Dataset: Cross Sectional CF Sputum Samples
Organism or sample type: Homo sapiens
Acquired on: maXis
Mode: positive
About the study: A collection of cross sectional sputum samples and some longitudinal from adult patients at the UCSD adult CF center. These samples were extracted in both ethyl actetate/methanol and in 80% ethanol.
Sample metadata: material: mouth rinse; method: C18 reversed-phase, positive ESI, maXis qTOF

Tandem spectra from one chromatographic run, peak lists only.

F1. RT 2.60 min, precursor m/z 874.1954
strong (>30%): 244.1283 331.1620
medium (5-30%): 109.8825 157.0996 185.0929 200.0672 226.1171 241.1223 244.1644 245.1286 246.1298 246.8450 296.1194 313.1400 332.1583 333.1749 405.8531 420.2070 437.1930 499.2166 517.2298 537.2697 574.8360 624.6279 633.6729 654.3204 666.8739 667.8445 677.7704 702.7552 704.8542 718.6484 722.9500 782.6514 838.4202 841.2404

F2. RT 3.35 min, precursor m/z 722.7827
strong (>30%): 372.1006 373.1010
medium (5-30%): 129.1136 136.0693 137.0729 183.9883 198.0896 226.1159 236.1075 268.1103 280.2593 283.1387 328.1104 354.1750 370.9730 372.1609 374.0981 375.4586 380.1185 394.0769 411.1483 420.2393 441.2214 451.2367 481.2195 533.9843 543.2854 558.2797 573.3257 593.9760 602.2555 611.0787 620.0601 623.3612 662.3687 663.3699

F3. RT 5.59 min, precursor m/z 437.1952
strong (>30%): 437.1945
medium (5-30%): 119.0797 133.0648 136.0811 176.0671 183.1185 201.8624 207.0956 247.0825 248.8919 280.9222 296.8657 303.1253 304.8514 308.8351 319.0068 335.9713 356.2547
weak (<5%): 318.0382 377.0979 435.3952

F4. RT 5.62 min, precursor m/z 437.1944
strong (>30%): 437.1970
medium (5-30%): 97.9380 156.9989 175.0372 175.1003 176.0671 191.1018 204.9669 208.0235 244.0047 253.1216 256.8451 264.8394 286.1104 298.1445 303.1144 323.2173 343.0036 346.0515 379.1465 379.9133

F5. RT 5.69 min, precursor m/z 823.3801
strong (>30%): 437.1918 438.1991
medium (5-30%): 79.9683 155.0918 184.0711 202.1591 222.8766 231.1007 246.0088 251.1142 316.7740 321.8573 347.1398 409.1742 410.1740 421.0594 428.8208 437.7879 439.2128 449.0272 480.2830 501.0085 517.5666 554.8334 580.7472 628.0611 666.4534 693.8674 700.0969 705.9053 743.1007 746.0733 755.6713 763.5444 766.9263 787.1630

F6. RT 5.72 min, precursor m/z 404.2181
strong (>30%): 175.0134 332.1385
medium (5-30%): 82.9481 83.0477 101.0548 124.9352 137.0008 147.1133 149.1389 166.9891 176.0142 176.0669 193.0320 194.0257 197.0138 227.0476 228.0491 228.9837 231.0777 241.0387 249.0869 274.9532 275.0669 282.9247 289.3372 324.1327 331.1324 331.1861 337.0722 344.1309 355.1932 387.2169 390.9184
weak (<5%): 334.2423

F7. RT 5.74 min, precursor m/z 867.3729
strong (>30%): 453.1662
medium (5-30%): 137.0031 202.0966 335.2242 359.0325 384.7212 436.7022 437.1964 438.1963 454.1738 455.1704 457.1891 569.9177 613.7793 625.7755 633.0519 681.7917 740.9767 743.0724
weak (<5%): 167.0405 246.8791 351.1956 409.1672 410.1854 420.8425 439.1859 449.7850 453.0287 487.8750 511.1682 584.6476 605.5190 611.7912 667.0786 737.0211 817.0501

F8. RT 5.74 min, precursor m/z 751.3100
strong (>30%): 437.1924 438.1994
medium (5-30%): 153.0214 157.0983 203.0331 218.8642 239.1074 291.1558 304.9933 337.1063 337.2473 338.1014 338.1497 344.9537 355.2044 358.2155 391.3272 425.6521 435.8054 438.2407 439.2192 449.0728 454.1168 455.1171 455.1723 479.0936 505.1052 551.0554 585.9605 598.2858 598.4901 634.2128 647.3060 657.0175 658.1135 688.9423

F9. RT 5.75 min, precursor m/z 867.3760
strong (>30%): 453.1711 454.1699
medium (5-30%): 286.9416 437.1935 446.4358 453.2516 455.1731
weak (<5%): 134.0250 158.9151 160.9439 172.1274 241.0821 300.9245 300.9555 302.1085 318.1552 331.1207 392.0870 419.7670 437.2388 438.1787 451.2834 453.0885 454.0326 456.8666 480.2566 486.9144 553.3544 573.2928 588.5963 593.0224 594.8779 606.8353 631.0485 694.9514 818.0571

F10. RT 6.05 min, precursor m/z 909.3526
strong (>30%): 437.1961 438.1959
medium (5-30%): 252.9128 258.8145 294.8822 336.8498 361.8369 395.0328 472.9351 490.1481 491.1324 492.2012 495.1483 496.1404 499.1675 499.8206 509.1390 511.1101 516.1651 538.9249 569.8944 578.7794 584.2779 663.1468 681.0501 697.9886 736.9892 757.4586 781.1836 901.6570 907.0133
weak (<5%): 439.1945 449.0815 484.4652 528.0065 767.0798

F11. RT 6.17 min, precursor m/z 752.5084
strong (>30%): 338.3026 437.1927
medium (5-30%): 104.1050 112.0750 121.0290 184.0693 228.0883 244.8780 283.7647 333.1675 337.1053 337.1563 338.1080 339.3046 340.2075 341.3120 394.8708 435.1668 436.9103 437.2628 438.1955 439.1959 439.2528 446.8305 447.0911 460.7754 492.3335 520.9818 550.8318 564.9885 581.1060 625.9002 627.0546 669.2835 693.0082 712.9467

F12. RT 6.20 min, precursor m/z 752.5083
strong (>30%): 337.1051 338.3025 437.1958 438.2040
medium (5-30%): 182.9650 186.0812 220.1336 231.9987 265.1174 305.1183 314.8093 326.7290 335.2133 335.9089 338.1092 339.3144 340.2733 341.1759 376.0520 388.1327 392.7797 394.2467 434.8887 437.2633 439.1965 440.7203 454.7864 564.6716 566.1842 567.3153 583.2785 585.8788 636.8640 658.1799 671.1357 744.1024

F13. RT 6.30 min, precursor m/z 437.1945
strong (>30%): 437.1953
medium (5-30%): 121.8659 125.0598 152.8790 201.0864 214.9938 231.0975 260.1019 261.9969 264.9980 283.9424 293.0010 299.0962 300.9590 303.1175 304.1266 313.9637 315.9747 365.1382 405.1566 419.1727 421.3530
weak (<5%): 215.0142

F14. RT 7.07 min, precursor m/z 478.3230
strong (>30%): 478.3204
medium (5-30%): 83.0875 164.9275 175.0370 179.0522 189.0843 190.9202 196.0913 198.0923 202.9226 222.8792 224.0202 260.3004 263.1562 266.9039 273.1759 280.9918 284.8404 289.1782 294.9843 316.8902 335.1332 339.3021 341.2052 341.3108 351.3446 362.1694 419.1819 433.2444 434.2670 449.2749

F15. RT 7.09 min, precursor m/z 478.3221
strong (>30%): 478.3238
medium (5-30%): 162.0487 187.0589 216.9570 240.9924 294.0806 301.0763 329.2098 383.1207 389.2070 434.2651 475.3767
weak (<5%): 113.1319 134.0894 175.0320 179.0870 247.0324 249.8336 254.0428 262.9180 271.1168 274.0970 328.8096 329.0439 346.2180 378.1911 381.2203 403.4577 418.2330 420.1989 428.1745 435.2624 435.7975 437.9499 445.9869 449.2851

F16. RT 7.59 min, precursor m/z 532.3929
strong (>30%): 532.3939
medium (5-30%): 134.9976 158.9574 203.9005 237.1867 251.0190 254.8191 278.0700 281.2648 287.1767 292.8301 324.9021 329.1549 330.2126 330.2451 342.3257 343.2275 357.0872 367.9423 368.8733 377.9930 383.1937 391.1144 418.0124 421.0540 421.1724 429.9070 445.9099 453.1720 458.3496 462.0171 467.3307 474.2450 475.2585 477.3149 509.5418

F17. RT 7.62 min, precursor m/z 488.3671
strong (>30%): 135.0832 250.1381 488.3690
medium (5-30%): 142.9317 148.9301 156.9887 162.0553 163.8773 198.8568 199.9853 212.9434 227.1642 232.0683 243.9391 244.9493 246.9289 256.9467 273.7150 288.0737 327.0200 335.9415 337.9119 343.2278 356.3929 361.1902 370.9153 371.1599 390.9889 396.7965 401.2321 442.7339 452.0179 484.1584 485.1738 485.3270 486.1551

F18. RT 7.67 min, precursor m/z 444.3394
strong (>30%): 444.3365
medium (5-30%): 132.9547 185.0200 186.1547 220.0041 227.9323 259.0418 259.1122 260.0859 262.1321 278.1370 279.0096 280.7290 314.2315 322.8672 357.1069 370.3724 377.3179 386.8692 402.1371 408.6734 413.4010 431.3643 437.2804 437.6754 439.7156 442.2287 442.2580
weak (<5%): 383.7825 438.0540

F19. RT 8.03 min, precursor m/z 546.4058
strong (>30%): 162.0583 176.0674 217.0715 226.1803 252.7995 286.9723 303.9951 413.2036 544.8725 546.4030
medium (5-30%): 135.0051 148.0295 149.0835 161.0224 176.0858 184.9770 216.9192 218.9206 246.0277 254.8233 270.3060 328.3092 379.9489 380.8910 417.0595 429.2371 438.0046 471.2083 527.2861 543.1523 543.6898

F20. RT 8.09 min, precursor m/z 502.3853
strong (>30%): 104.0096 226.9486 242.0643 247.0164 312.3450 500.3642 502.3806
medium (5-30%): 135.0023 169.0608 170.0418 209.0222 216.1288 238.8492 280.1094 281.1184 322.1813 335.1695 349.1829 353.2662 354.2720 355.8527 368.1295 385.2125 391.3232 424.0129 443.2654 451.3166

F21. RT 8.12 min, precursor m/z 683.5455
strong (>30%): 353.2645
medium (5-30%): 109.0941 135.0025 147.0753 179.0363 198.8626 218.9143 279.7570 310.9345 315.0211 322.9921 351.3150 353.9094 354.2690 363.7945 370.8965 371.2815 382.3037 389.1440 400.9936 405.1883 409.8756 411.8662 414.9664 428.2401 428.7009 431.7443 432.6945 452.7836 464.8124 483.9406 513.9183 519.1456 549.9503 569.2632 679.3546

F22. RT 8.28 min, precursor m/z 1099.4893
strong (>30%): 569.2327
medium (5-30%): 570.2349 571.2261
weak (<5%): 86.0986 233.0293 256.7812 259.9509 289.9766 343.9981 366.1071 374.9002 431.9462 477.9195 489.2768 507.6013 519.0593 519.2540 537.4580 568.9731 569.1539 569.3141 569.4148 570.3318 572.2468 573.2684 576.8561 628.7129 643.7554 668.2137 676.8436 688.7388 744.8292 782.8063 850.4204 892.6595 1061.3673

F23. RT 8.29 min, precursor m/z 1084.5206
strong (>30%): 553.2568 554.2593
medium (5-30%): 119.0841 397.2059 531.2828 532.2780 533.2899 534.2846 555.2647
weak (<5%): 120.0887 133.0646 135.9997 139.0231 154.0683 233.0354 238.1248 263.1238 265.1336 291.1762 300.0041 308.1335 338.2374 352.2657 367.0244 382.8285 397.1923 412.1883 445.4110 474.2889 531.6943 552.2387 553.3602 556.2678 785.3501 851.6846 993.6666

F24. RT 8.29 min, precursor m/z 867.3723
strong (>30%): 553.2604 554.2618
medium (5-30%): 89.0638 136.9868 170.0782 223.1078 239.9935 249.0955 256.8194 270.9790 279.2252 295.8796 313.1537 319.9409 322.0102 336.1529 337.0977 339.0093 359.0438 362.9341 363.0023 469.8574 482.6944 487.8663 490.8390 492.6552 537.6378 546.0364 554.8231 557.2654 577.9710 584.4890 605.5574 605.5649 618.9070 683.2874

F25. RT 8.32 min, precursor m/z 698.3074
strong (>30%): 165.1105 553.2593 554.2610
medium (5-30%): 107.9654 131.0725 135.0001 140.0728 164.0734 166.0989 167.0963 168.1100 172.0855 196.8659 213.9745 226.9487 270.9757 294.9025 298.9239 336.8896 352.8591 356.9600 380.9443 388.7047 401.2044 419.1777 426.4604 427.9190 457.8609 465.8070 473.1812 473.9383 491.4602 535.6714 545.4001 553.3547 556.2569

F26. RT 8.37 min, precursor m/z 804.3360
strong (>30%): 184.0732 659.2875
medium (5-30%): 125.0331 152.0101 156.1009 165.1116 166.1195 167.0451 167.0920 178.1173 185.0713 198.8655 216.9231 226.9519 239.9814 243.0430 250.9156 270.1389 273.1565 274.0970 312.0328 334.9444 339.0572 406.9712 420.0440 453.9648 461.0231 608.5705 660.2790 661.2900 662.3231 713.9770 717.2546 718.2753 719.2400 752.5810

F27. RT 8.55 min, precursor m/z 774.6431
strong (>30%): 184.0725
medium (5-30%): 81.9573 135.0004 160.0325 184.1398 185.0725 189.1067 198.8602 200.9429 205.1437 213.9373 217.2121 233.0208 282.0600 294.9066 303.9881 341.2062 347.2994 356.1013 366.9453 369.7802 370.7441 391.3243 431.0223 454.8936 486.2881 504.3205 506.3314 511.7585 563.5352 564.0779 578.5461 592.5814 627.1454 675.6823 774.6413

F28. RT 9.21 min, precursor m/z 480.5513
strong (>30%): 480.5533
medium (5-30%): 115.8887 128.0723 135.0015 140.9756 163.8649 167.0715 172.1144 175.1451 184.8896 216.9247 224.0117 242.2875 242.8462 256.2912 284.1803 289.9736 411.2939 452.3104 461.0702
weak (<5%): 140.1436 191.0112 225.1288 226.8771 256.8229 304.6987 407.1879 435.3206 448.1387 453.7956 463.1214

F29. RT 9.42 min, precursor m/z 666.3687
strong (>30%): 453.1189 509.1875 621.3156 622.3123
medium (5-30%): 133.0830 147.0777 147.1187 148.1429 161.0927 176.9888 184.8900 185.8861 213.1597 216.1494 216.9217 218.9172 231.1004 244.9868 271.2038 279.1140 357.1555 359.1456 395.8708 411.8823 412.7663 433.1644 434.1637 509.2690 510.1906 511.1819 565.2479 566.2547 623.3246 645.3000 648.7283 649.9948

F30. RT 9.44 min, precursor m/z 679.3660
strong (>30%): 223.0533 335.1781 509.1871 510.1884 565.2553 621.3090 643.2913
medium (5-30%): 159.0787 167.0868 205.0493 212.7753 213.1629 215.1437 226.0901 226.9398 231.0700 243.1792 267.0859 271.2049 273.2089 279.1195 280.1177 293.1777 297.1298 336.1781 362.2680 400.0665 415.0797 453.1210 462.9626 566.2541 622.3093 622.3563 625.6812 635.8662 676.3314

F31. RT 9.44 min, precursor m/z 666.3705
strong (>30%): 509.1875 510.1836 565.2542 621.3097 622.3148
medium (5-30%): 116.0556 117.0922 193.0357 210.0439 214.1702 226.9547 231.1699 243.1916 271.2093 272.3159 279.1127 280.1230 284.1197 298.1272 312.9639 321.0300 335.1732 337.1781 433.1614 453.1280 455.1342 478.3022 507.1358 511.1998 512.1936 550.2067 566.2582 617.3701 621.4344 623.3131 666.3667

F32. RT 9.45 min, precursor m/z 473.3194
strong (>30%): 249.0683 305.1294 361.1938
medium (5-30%): 108.0895 134.0227 140.9662 148.1164 162.0480 170.1459 173.0389 176.0619 180.0861 184.8892 210.0527 210.9151 228.1845 230.0954 247.1137 249.1962 250.0757 251.8424 252.8666 305.1708 306.1380 346.7880 356.1009 362.1956 363.1922 363.9693 364.4435 417.1565 417.2591 418.2592 418.3429 453.3426 471.3243

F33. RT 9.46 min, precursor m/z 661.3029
strong (>30%): 177.0912 643.2944 644.2899
medium (5-30%): 80.9723 126.9297 133.0579 134.0677 151.1120 156.0116 158.9603 162.9983 173.0938 178.0938 187.1406 190.0206 200.9427 223.0469 258.0031 279.1161 296.0648 307.9275 321.0233 446.2176 453.1229 460.2724 478.7984 509.1813 510.1927 544.2456 565.2510 565.3765 623.3172 643.4088 645.2943 659.2730 661.2974

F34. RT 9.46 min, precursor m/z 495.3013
strong (>30%): 495.3005
medium (5-30%): 123.1156 133.0831 142.9415 152.0053 158.9678 162.0429 162.9932 168.0365 176.0619 184.8851 185.8857 201.2330 233.0297 242.8479 249.0582 249.2151 256.2657 282.2834 297.2323 298.9691 302.8208 306.1475 347.1731 357.1897 362.1852 364.2120 370.6786 419.1809 419.2542 465.7862 486.1560 492.2898 492.5493 493.4108
weak (<5%): 103.0248

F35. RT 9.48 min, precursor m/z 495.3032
strong (>30%): 495.3029
medium (5-30%): 87.9775 104.0039 152.0031 154.9707 163.0037 180.0063 184.8889 190.0182 239.2096 243.2853 244.8433 251.0768 253.1474 253.8691 254.2478 257.1452 272.2609 284.8212 291.0346 295.1322 296.3218 306.1410 320.8671 358.2095 361.1843 362.2009 363.2079 364.1823 375.1593 381.1978 394.8520 404.8733 461.8055 492.4707 492.5561

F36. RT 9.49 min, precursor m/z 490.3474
strong (>30%): 305.1318 361.1916 362.1978
medium (5-30%): 101.0691 162.0457 168.0419 170.9717 171.0159 178.0672 180.1184 184.0239 217.0072 226.9524 242.8501 244.8724 249.0698 270.3258 278.2038 278.8475 302.9666 306.1166 307.1052 317.1956 355.1231 361.2319 363.1966 387.3158 389.2744 394.3110 417.2634 418.2599 419.1083 421.1416 433.2541 443.2250 476.2970

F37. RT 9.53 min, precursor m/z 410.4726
strong (>30%): 410.4730
medium (5-30%): 104.0037 109.1004 127.1380 140.0683 149.1366 152.0003 153.0855 153.1027 155.0818 158.1842 172.1222 186.2178 193.0800 214.2540 215.0753 240.0122 242.2812 255.0958 290.1631 301.1473 310.1219 312.8550 320.7204 324.0721 325.2039 328.2618 396.1320
weak (<5%): 90.9782 320.1581 330.7517 349.2057 406.8789

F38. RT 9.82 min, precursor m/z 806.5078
strong (>30%): 219.1774 220.1719 806.5139
medium (5-30%): 81.0688 184.0692 190.0231 200.9509 208.9016 217.0534 221.1705 226.0452 233.0203 241.1591 271.1034 291.2169 314.9434 333.0403 337.2763 353.0235 356.0854 370.1807 371.1789 375.2544 377.2209 388.0740 388.9007 420.8752 486.7166 489.3735 535.8417 546.1944 562.8685 637.0045 666.0829 707.4367 803.5318

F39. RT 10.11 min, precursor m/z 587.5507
strong (>30%): 587.5515
medium (5-30%): 216.9185 315.1241
weak (<5%): 82.9465 90.9784 132.9847 133.0971 148.0053 158.9630 162.0558 178.1362 182.9601 206.8928 218.9207 225.1590 226.9493 230.9891 233.0524 244.8536 253.0809 272.8975 274.9901 279.1529 281.0926 281.3427 295.8941 304.8171 365.1312 399.1434 449.1836 459.3351 492.1581 530.1659 530.4868 570.8736 585.9814

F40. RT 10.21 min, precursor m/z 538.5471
strong (>30%): 281.2960 282.2796 299.3056 536.6116
medium (5-30%): 115.1133 133.0878 158.9628 162.0459 163.0010 177.1981 190.0187 196.8631 198.2131 200.8611 202.8495 216.9238 217.1154 218.9205 224.8785 228.9210 242.8481 253.1124 256.2914 264.2738 269.1241 277.0244 283.2813 292.7699 301.9326 308.2592 328.3379 337.1103 337.9201 345.7672 346.8030 536.6697
